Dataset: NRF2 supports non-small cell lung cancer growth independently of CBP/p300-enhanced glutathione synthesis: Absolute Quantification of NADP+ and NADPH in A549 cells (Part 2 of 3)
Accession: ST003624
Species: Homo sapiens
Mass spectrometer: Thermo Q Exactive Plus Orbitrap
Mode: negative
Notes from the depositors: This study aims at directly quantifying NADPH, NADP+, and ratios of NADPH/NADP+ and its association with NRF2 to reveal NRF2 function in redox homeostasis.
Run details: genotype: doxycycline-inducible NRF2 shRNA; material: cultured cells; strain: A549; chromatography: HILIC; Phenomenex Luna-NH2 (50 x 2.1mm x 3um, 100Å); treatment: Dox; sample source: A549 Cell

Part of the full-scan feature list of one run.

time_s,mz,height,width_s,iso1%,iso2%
76,141.017,8.3e5,2,-,-
77,236.929,1.2e5,14,-,-
77,148.864,1.8e6,13,-,-
78,174.957,3.4e5,15,-,-
78,308.099,1.5e5,7,14,-
78,440.873,1.1e5,12,-,-
79,134.895,5.5e5,3,-,-
79,164.928,4.0e5,14,-,-
79,166.925,1.4e5,14,-,-
80,92.931,2.4e5,4,-,-
80,75.009,2.3e5,6,-,-
80,208.820,7.3e4,12,-,-
80,214.854,7.0e4,8,-,-
80,396.866,6.8e4,8,-,-
81,154.899,5.9e5,14,-,-
81,336.899,4.8e5,14,22,17
81,212.928,4.3e5,5,-,-
81,156.896,3.6e5,14,-,-
81,94.929,1.4e5,4,-,-
81,260.787,1.4e5,6,-,-
81,316.981,9.6e4,6,-,-
81,76.970,8.5e4,1,-,-
81,219.846,8.5e4,7,-,-
81,256.767,7.1e4,9,-,-
81,212.857,6.8e4,7,-,-
81,158.893,6.6e4,14,-,-
81,209.934,1.2e6,6,10,40
81,128.893,1.0e6,3,-,-
81,174.953,1.2e5,3,-,-
81,258.764,7.1e4,7,-,-
82,154.948,2.0e6,15,-,-
82,286.912,1.5e6,2,-,-
82,288.909,6.5e5,2,-,-
82,234.921,4.3e5,3,-,-
82,233.924,4.2e5,3,-,-
82,126.904,3.0e5,10,-,-
82,287.912,2.3e5,2,-,-
82,290.906,8.9e4,2,-,-
82,289.909,8.4e4,2,-,-
82,221.843,6.9e4,4,-,-
82,292.892,2.8e5,2,-,-
82,214.914,1.2e5,4,-,-
82,268.902,1.1e5,4,-,-
82,255.822,1.0e5,4,-,-
82,366.886,8.5e4,2,-,-
82,230.867,7.9e4,4,-,-
82,116.973,1.8e6,3,-,-
82,168.915,1.7e6,17,2,62
82,112.986,1.5e6,5,-,-
82,178.943,1.5e6,10,5,31
82,174.964,7.0e5,3,-,-
82,197.958,6.2e5,4,-,-
82,75.009,4.1e5,3,-,-
82,176.962,2.9e5,3,-,-
82,228.870,2.7e5,4,-,-
82,172.908,1.8e5,10,-,-
82,173.968,1.6e5,3,-,-
82,141.010,1.5e5,3,-,-
82,233.935,9.0e4,3,-,-
82,257.070,7.5e4,23,-,-
82,256.960,7.4e4,6,-,-
82,175.965,6.8e4,5,-,-
83,247.041,1.5e6,2,5,36
83,254.939,8.5e5,3,-,-
83,210.062,7.2e5,11,-,-
83,251.945,5.6e5,3,-,-
83,239.004,4.9e5,2,-,-
83,275.935,4.7e5,2,-,-
83,253.942,3.9e5,3,12,30
83,261.057,3.1e5,2,-,-
83,277.931,3.0e5,2,23,-
83,199.954,3.0e5,2,-,-
83,311.912,2.8e5,15,-,-
83,226.873,2.5e5,5,-,-
83,380.906,2.3e5,2,-,-
83,434.893,2.3e5,1,-,-
83,234.931,1.9e5,9,-,-
83,299.025,1.8e5,4,-,-
83,200.951,1.8e5,9,-,-
83,177.041,1.7e5,5,-,-
83,302.928,1.4e5,2,-,-
83,92.932,1.3e5,2,-,-
83,269.014,1.3e5,2,-,-
83,163.025,1.2e5,3,-,-
83,238.007,1.2e5,2,-,-
83,436.890,1.1e5,2,-,-
83,236.902,1.0e5,4,-,-
83,379.910,1.0e5,1,-,-
83,222.081,8.4e4,12,-,-
83,256.935,8.0e4,3,-,-
83,259.921,2.0e6,2,9,6
83,134.895,1.8e6,3,-,-
83,329.923,1.5e6,2,-,-
83,312.909,1.3e6,2,24,42
83,260.918,1.1e6,2,-,-
83,136.892,5.3e5,3,-,-
83,155.911,2.5e5,1,-,-
83,157.908,2.3e5,1,-,-
83,278.929,2.1e5,2,-,-
83,334.912,2.0e5,1,-,-
83,293.176,1.4e5,2,-,-
83,181.051,1.3e5,2,-,-
83,263.054,1.2e5,2,-,-
83,132.921,1.1e5,3,-,-
83,101.025,9.5e4,3,-,-
83,252.109,9.1e4,8,-,-
83,152.937,8.9e4,5,-,-
83,105.020,8.8e4,2,-,-
83,132.901,8.7e4,3,-,-
83,238.899,7.8e4,4,-,-
83,356.916,7.5e4,2,-,-
83,191.056,7.4e4,2,-,-
83,236.105,7.0e4,4,-,-
83,82.954,1.2e6,1,-,-
83,197.808,6.5e5,4,-,-
83,160.842,5.2e5,8,-,-
83,195.811,4.9e5,3,-,-
83,162.839,4.8e5,7,-,-
83,84.951,4.4e5,2,-,-
83,93.046,3.8e5,3,-,-
83,199.805,3.0e5,3,-,-
83,132.868,2.6e5,6,-,-
83,141.012,2.6e5,2,-,-
83,135.895,1.9e5,3,-,-
83,250.917,1.7e5,3,-,-
83,169.834,1.6e5,4,-,-
83,167.837,1.6e5,2,-,-
83,164.836,1.5e5,7,-,-
83,178.051,1.2e5,5,-,-
83,171.832,8.9e4,3,-,-
83,137.892,7.0e4,4,-,-
83,141.009,6.9e4,7,-,-
84,170.073,3.5e5,53,-,-
84,150.948,2.9e5,4,-,-
84,144.974,1.3e5,5,-,-
84,262.943,9.9e4,4,-,-
84,154.037,8.4e4,4,-,-
84,201.802,7.8e4,3,-,-
84,174.089,6.9e4,9,-,-
84,196.952,6.6e4,4,-,-
84,135.971,1.2e6,5,-,-
84,286.912,6.4e5,2,-,-
84,260.946,2.7e5,4,-,-
84,132.947,1.7e5,6,-,-
84,194.989,1.5e5,5,-,-
84,176.981,6.6e4,4,-,-
84,82.954,7.1e5,2,-,-
84,198.104,1.6e5,40,-,-
84,187.107,1.5e5,44,-,-
84,157.065,9.7e4,10,-,-
84,276.992,8.4e4,4,-,-
85,142.975,1.4e6,6,4,-
85,94.981,5.3e5,4,-,-
85,132.982,5.1e5,3,-,-
85,274.962,4.2e5,4,7,36
85,172.095,2.8e5,8,-,-
85,198.976,2.0e5,4,-,-
85,172.098,1.4e5,46,-,-
85,129.006,1.4e5,6,-,-
85,292.892,1.3e5,2,-,-
85,268.901,1.1e5,2,-,-
85,266.963,1.0e5,3,-,-
85,332.921,9.0e4,2,-,-
85,342.949,8.8e4,4,-,-
85,202.978,6.7e4,5,-,-
85,158.995,6.6e4,12,-,-
85,209.005,1.0e6,4,7,5
85,255.233,8.1e5,49,17,-
85,283.265,7.8e5,45,20,-
85,173.086,5.7e5,54,-,-
85,128.005,4.9e5,5,-,-
85,172.081,3.8e5,7,-,-
85,172.082,3.4e5,4,-,-
85,291.008,2.8e5,4,-,-
85,174.095,2.8e5,55,-,-
85,226.135,1.9e5,6,-,-
85,224.979,1.6e5,5,-,-
85,306.982,1.2e5,4,-,-
85,173.108,1.1e5,5,-,-
85,131.062,1.1e5,46,-,-
85,74.962,9.9e4,5,-,-
85,350.948,9.6e4,3,-,-
85,290.936,9.2e4,4,-,-
85,152.946,8.9e4,4,-,-
85,281.249,7.4e4,22,-,-
85,92.928,1.9e6,2,-,-
85,99.007,5.7e5,2,-,-
85,356.965,1.8e5,4,-,-
85,320.997,1.8e5,4,-,-
85,280.979,1.2e5,4,-,-
85,243.042,1.2e5,7,-,-
85,382.968,8.6e4,6,-,-
86,76.970,2.0e5,5,-,-
86,155.002,1.1e5,4,-,-
86,124.002,2.5e5,5,-,-
86,68.996,9.5e4,5,-,-
86,222.937,7.8e4,3,-,-
86,238.994,5.9e5,11,9,-
86,94.981,5.7e5,2,-,-
86,221.060,2.6e5,8,-,-
86,300.965,2.3e5,8,-,-
86,268.182,1.2e5,13,-,-
86,238.911,1.1e5,4,-,-
87,278.987,2.0e5,9,-,-
87,248.940,1.2e5,8,-,-
87,264.971,7.0e4,5,-,-
87,175.043,7.8e5,5,-,-
87,305.023,4.9e5,11,-,-
87,166.994,4.9e5,11,-,-
87,333.062,4.2e5,14,8,-
87,64.007,7.0e4,19,-,-
88,82.954,8.2e5,2,-,-
88,220.945,3.7e5,7,-,-
88,227.202,1.1e5,49,-,-
88,357.104,9.4e4,3,-,-
88,199.171,9.3e4,93,-,-
88,108.007,9.2e4,6,-,-
88,344.958,2.0e5,8,-,-
88,287.052,1.2e5,10,-,-
88,248.997,9.9e4,9,-,-
88,436.976,8.4e4,8,-,-
89,220.887,1.3e5,7,-,-
89,286.974,1.3e5,8,-,-
89,345.016,1.2e5,9,-,-
89,84.991,9.4e4,8,-,-
89,158.971,8.3e4,6,-,-
89,246.981,6.2e5,8,-,-
89,262.955,5.3e5,8,6,7
89,263.013,3.9e5,14,-,-
89,328.985,2.3e5,8,-,-
89,204.971,2.1e5,8,-,-
89,204.913,1.3e5,7,-,-
89,236.919,1.2e5,8,-,-
89,142.996,1.2e5,6,-,-
89,96.977,1.1e5,7,-,-
89,232.966,1.1e5,8,-,-
89,354.973,9.6e4,8,-,-
89,360.990,8.3e4,8,-,-
89,168.016,8.3e4,13,-,-
89,360.933,6.8e4,7,-,-
89,132.031,1.4e6,2,-,-
89,302.948,1.2e5,7,-,-
89,273.128,9.7e4,4,29,-
89,410.988,7.4e4,8,-,-
90,84.951,4.1e5,4,-,-
90,99.007,1.4e6,8,-,-
90,196.984,4.0e5,9,-,-
90,169.978,1.3e5,12,-,-
90,278.929,1.1e5,7,-,-
90,426.961,8.9e4,6,-,-
90,175.043,1.1e6,4,-,-
90,193.036,4.2e5,8,-,-
91,168.028,7.7e5,2,-,-
91,116.929,1.6e5,38,-,-
91,61.021,8.6e4,3,-,-
91,151.026,1.2e6,3,-,-
91,183.993,1.1e6,12,6,-
91,84.951,4.8e5,1,-,-
91,265.996,1.7e5,8,-,-
91,272.970,1.0e5,13,-,-
91,60.993,1.0e5,12,-,-
91,82.954,1.4e6,4,-,-
91,421.002,1.2e5,9,-,-
92,198.955,7.3e4,12,-,-
92,108.021,6.6e4,7,-,-
92,102.056,1.9e6,2,-,-
92,88.041,1.3e6,2,-,-
92,132.982,9.5e5,8,-,-
92,256.996,3.0e5,16,-,-
92,347.103,1.8e5,14,16,-
92,152.030,9.6e4,5,-,-
93,338.999,1.8e5,14,13,-
93,141.983,1.7e5,11,-,-
93,318.019,9.8e4,12,-,-
93,175.043,1.3e6,4,-,-
93,154.013,7.8e5,10,-,-
93,115.004,1.9e5,13,-,-
93,61.020,7.9e4,2,-,-
93,94.981,9.3e5,8,-,-
93,76.970,3.3e5,9,-,-
93,122.023,1.1e5,16,-,-
94,82.954,1.8e6,3,-,-
94,88.041,1.5e6,4,4,-
94,266.005,4.6e5,12,-,-
94,312.002,2.7e5,14,-,-
94,251.989,2.3e5,11,-,-
94,332.982,1.4e5,15,-,-
94,114.020,1.2e5,12,-,-
94,71.014,1.1e5,14,-,-
94,290.024,9.8e4,12,-,-
94,323.048,8.5e4,8,-,-
94,169.986,8.3e4,6,-,-
94,348.008,8.1e4,12,-,-
94,99.007,1.2e6,1,-,-
94,236.015,5.6e5,12,-,-
94,184.002,4.0e5,11,-,-
94,359.045,1.1e5,11,-,-
94,353.028,1.0e5,11,-,-
94,305.997,8.5e4,10,-,-
94,353.038,8.0e4,5,-,-
94,301.066,2.1e5,9,16,-
94,230.007,1.1e5,12,-,-
94,215.983,8.9e4,11,-,-
95,202.004,7.4e4,9,-,-
95,200.018,7.3e4,7,-,-
95,214.034,6.7e5,14,-,-
95,147.043,2.5e5,13,-,-
95,337.063,1.8e5,10,-,-
95,228.049,1.9e6,14,-,-
95,129.020,7.3e4,13,-,-
95,100.041,7.3e4,6,-,-
96,148.050,5.3e5,13,-,-
96,315.081,3.8e5,11,13,-
96,172.081,3.0e5,9,-,-
96,408.021,2.3e5,14,-,-
96,332.035,1.8e5,14,-,-
96,490.024,9.1e4,14,-,-
96,164.003,6.8e4,15,-,-
96,250.031,1.1e6,14,10,-
96,229.998,1.1e6,13,8,-
96,326.017,7.2e5,14,-,-
96,320.011,1.4e5,12,-,-
96,331.046,1.3e5,9,-,-
96,402.003,9.9e4,15,-,-
96,744.106,9.8e4,14,28,-
96,423.995,8.7e4,13,-,-
96,375.018,8.0e4,7,-,-
96,540.055,2.1e5,13,21,-
97,662.103,8.7e5,13,24,8
97,229.052,1.8e5,12,-,-
97,341.991,1.5e5,11,-,-
97,394.005,1.2e5,14,-,-
97,175.043,1.3e6,3,-,-
97,61.021,8.9e4,5,-,-
97,248.007,7.5e4,12,-,-
97,99.007,9.2e5,9,-,-
97,194.906,3.0e5,22,-,-
97,146.056,8.3e4,13,-,-
98,76.970,3.2e5,3,-,-
98,60.020,6.9e4,1,-,-
99,175.043,1.3e6,2,-,-
99,94.981,8.5e5,6,-,-
99,327.021,7.6e4,14,-,-
99,73.030,5.2e5,27,-,-
99,176.844,8.3e4,16,-,-
100,142.021,1.7e6,2,-,-
100,84.952,8.9e5,12,-,-
100,141.011,3.0e5,4,-,-
100,228.038,1.1e5,13,-,-
100,146.051,3.2e5,11,-,-
100,61.021,9.0e4,5,-,-
101,94.981,9.8e5,2,-,-
101,60.020,6.8e4,6,-,-
101,484.007,7.0e4,15,-,-
102,172.081,3.4e5,12,-,-
103,148.008,8.0e5,26,-,-
104,137.036,1.7e5,14,-,-
104,76.970,3.5e5,9,-,-
104,175.043,1.4e6,5,-,-
105,65.015,1.9e6,3,-,-
105,84.952,8.6e5,4,-,-
105,80.965,8.8e4,16,-,-
105,172.101,8.2e4,22,-,-
105,142.975,4.3e5,18,-,-
105,291.008,1.4e5,15,-,-
106,175.043,1.5e6,7,-,-
106,136.937,3.6e5,17,-,-
106,320.997,1.1e5,14,-,-
107,105.046,1.2e5,20,-,-
107,61.021,9.3e4,4,-,-
107,387.027,8.5e4,12,-,-
107,65.015,1.9e6,3,-,-
107,167.021,2.4e5,8,-,-
107,94.981,9.5e5,5,-,-
107,172.082,3.2e5,4,-,-
107,83.025,3.0e5,10,-,-
107,224.024,1.9e5,34,-,-
109,228.151,9.0e4,29,-,-
109,202.978,7.6e4,5,-,-
109,94.981,9.5e5,5,-,-
109,89.025,3.4e5,22,-,-
109,61.020,8.5e4,3,-,-
110,478.987,1.4e5,14,-,-
110,172.081,3.3e5,10,-,-
110,216.983,1.4e5,20,-,-
110,220.011,9.8e4,23,-,-
110,241.146,7.6e4,38,-,-
110,301.167,8.5e4,50,-,-
110,129.056,8.2e4,42,-,-
111,65.015,1.7e6,1,-,-
111,284.991,1.7e6,21,-,-
111,381.010,1.4e6,20,-,-
111,545.017,1.2e5,17,-,-
111,472.970,1.1e5,10,-,-
111,382.968,9.0e4,10,-,-
111,460.989,7.6e4,8,-,-
111,314.981,7.1e5,37,12,9
111,366.994,3.5e5,19,14,-
111,396.983,2.8e5,19,-,-
111,124.002,2.5e5,34,-,-
